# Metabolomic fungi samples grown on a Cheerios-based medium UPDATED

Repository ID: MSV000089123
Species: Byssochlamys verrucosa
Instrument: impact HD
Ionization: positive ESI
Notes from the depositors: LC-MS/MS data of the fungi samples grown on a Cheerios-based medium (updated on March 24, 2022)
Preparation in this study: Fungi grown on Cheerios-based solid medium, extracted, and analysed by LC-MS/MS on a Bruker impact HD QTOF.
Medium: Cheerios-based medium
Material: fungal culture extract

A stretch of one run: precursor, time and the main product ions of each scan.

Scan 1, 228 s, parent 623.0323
```
623.0302|100
540.0043|92
477.9898|29
558.0180|25
393.9734|20
475.9964|17
377.2171|17
415.9741|17
413.9772|12
455.9871|11
541.0099|9
457.9826|8
331.9554|8
478.9900|6
353.9591|6
289.9460|5
307.1526|5
395.9669|5
292.9209|5
290.9276|5
494.0020|4
329.9539|4
267.1246|4
259.0630|4
359.1678|4
559.0215|4
```

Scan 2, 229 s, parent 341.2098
```
341.2097|100
209.0791|18
123.0826|14
121.0641|13
137.0960|12
149.0969|9
111.0826|8
123.0439|7
97.0653|6
125.0623|6
108.0879|6
95.0823|6
183.0653|6
109.1012|5
109.0637|5
339.1436|5
283.1385|5
138.1024|5
165.0933|5
91.0559|4
203.1147|4
```

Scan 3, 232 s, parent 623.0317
```
623.0314|100
540.0061|80
477.9880|28
558.0163|27
393.9712|17
475.9944|14
455.9873|13
225.1000|12
110.0722|11
415.9699|9
413.9752|9
541.0082|8
331.9557|8
324.1702|8
351.9595|7
269.9398|6
604.3787|6
289.9437|5
123.0433|5
237.1122|5
333.9488|4
407.2038|4
170.1924|4
505.3137|4
123.0824|4
209.1393|4
457.9841|4
291.9407|4
373.9638|4
422.2808|4
559.0231|4
```

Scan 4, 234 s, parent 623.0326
```
623.0311|100
540.0065|74
558.0184|29
477.9902|25
475.9953|19
393.9736|13
415.9766|11
413.9789|9
455.9878|9
331.9511|8
541.0080|6
351.9603|6
395.9686|5
209.0810|5
309.1333|4
237.1133|4
478.9910|4
559.0175|4
123.0427|4
353.9522|4
```

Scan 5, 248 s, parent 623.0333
```
623.0332|100
540.0070|81
477.9916|40
558.0171|28
415.9723|19
393.9703|19
475.9934|15
413.9776|12
331.9520|10
455.9875|10
541.0118|8
123.0420|7
351.9582|6
289.9469|6
353.9574|5
291.9391|5
559.0228|5
457.9801|4
```

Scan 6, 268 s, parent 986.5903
```
489.2716|100
687.4065|95
404.2207|43
688.4114|42
602.3551|40
490.2746|29
800.4895|19
603.3572|16
291.1348|16
801.4946|11
689.4144|11
491.2789|8
405.2206|8
452.2425|5
604.3661|4
292.1387|4
888.5267|4
```

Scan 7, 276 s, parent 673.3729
```
207.1004|100
177.0891|58
283.1534|54
123.0428|18
123.0797|18
208.1036|14
181.0856|14
137.0583|13
329.1577|12
284.1561|12
195.0965|11
223.0966|10
311.1430|10
309.1305|9
611.0758|9
239.1220|9
253.1425|9
193.0856|8
209.0807|8
211.1005|8
337.1680|8
139.0748|8
357.1461|8
205.0858|7
151.0769|7
165.0919|7
179.0705|7
251.1289|7
255.1228|7
111.0831|7
367.1717|7
612.0865|7
327.1427|7
359.2042|6
178.0883|6
267.1176|6
```

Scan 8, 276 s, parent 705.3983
```
207.1001|100
283.1523|55
177.0900|40
284.1554|12
208.1020|8
253.1435|7
359.2033|5
137.0569|5
123.0806|5
```

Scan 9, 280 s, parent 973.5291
```
427.2465|100
243.1764|45
428.2528|37
409.2358|31
395.2228|30
183.0668|26
367.2276|19
487.2722|18
399.2599|14
123.0428|14
377.2138|13
440.2475|11
151.0427|11
109.0654|10
396.2213|10
355.1955|9
209.0806|9
425.1294|9
349.2082|9
251.1300|8
356.2024|8
586.3671|8
179.0658|8
244.1742|7
253.1072|7
283.1144|7
185.1334|7
123.0818|7
653.3483|7
654.3696|7
235.1377|7
410.2412|7
140.0810|7
255.1171|7
211.0997|6
488.2711|6
```

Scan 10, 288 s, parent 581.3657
```
581.3666|100
367.2090|32
368.2153|6
209.0785|5
237.1440|4
137.0590|4
123.0439|4
181.0850|4
337.1624|3
323.1475|3
301.1790|3
251.1209|3
335.2180|3
195.1007|3
295.1145|3
279.1188|2
151.0747|2
123.0842|2
307.1590|2
139.0723|2
179.0667|2
293.1712|2
193.0876|2
350.1740|2
309.1317|2
263.1697|2
296.1584|2
198.0823|2
223.0939|2
253.1395|2
269.1364|2
238.1515|2
219.0976|2
477.3083|2
125.0201|2
379.1811|2
```

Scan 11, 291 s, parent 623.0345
```
623.0330|100
540.0059|85
477.9896|32
558.0190|24
393.9725|21
455.9888|20
475.9954|19
413.9771|14
367.1360|11
195.0627|11
541.0098|10
331.9534|9
415.9706|8
281.1002|8
351.9622|7
181.0838|7
209.0782|7
353.1631|7
453.1815|6
457.9829|6
353.9597|6
125.9916|6
267.1189|5
193.0869|5
329.9638|5
123.0457|4
478.9848|4
287.9511|4
```

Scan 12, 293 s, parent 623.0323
```
623.0326|100
540.0066|95
558.0182|33
477.9895|30
393.9727|20
455.9862|19
475.9948|15
413.9802|11
415.9755|9
351.9630|9
541.0114|8
123.0425|6
195.0985|6
307.1566|5
297.1322|5
478.9904|5
137.0583|5
289.9382|5
331.9583|5
237.1142|5
416.9682|5
323.1515|4
349.2074|4
149.0582|4
274.9377|4
291.9471|4
349.9675|4
139.0753|4
251.0953|4
353.9547|4
```
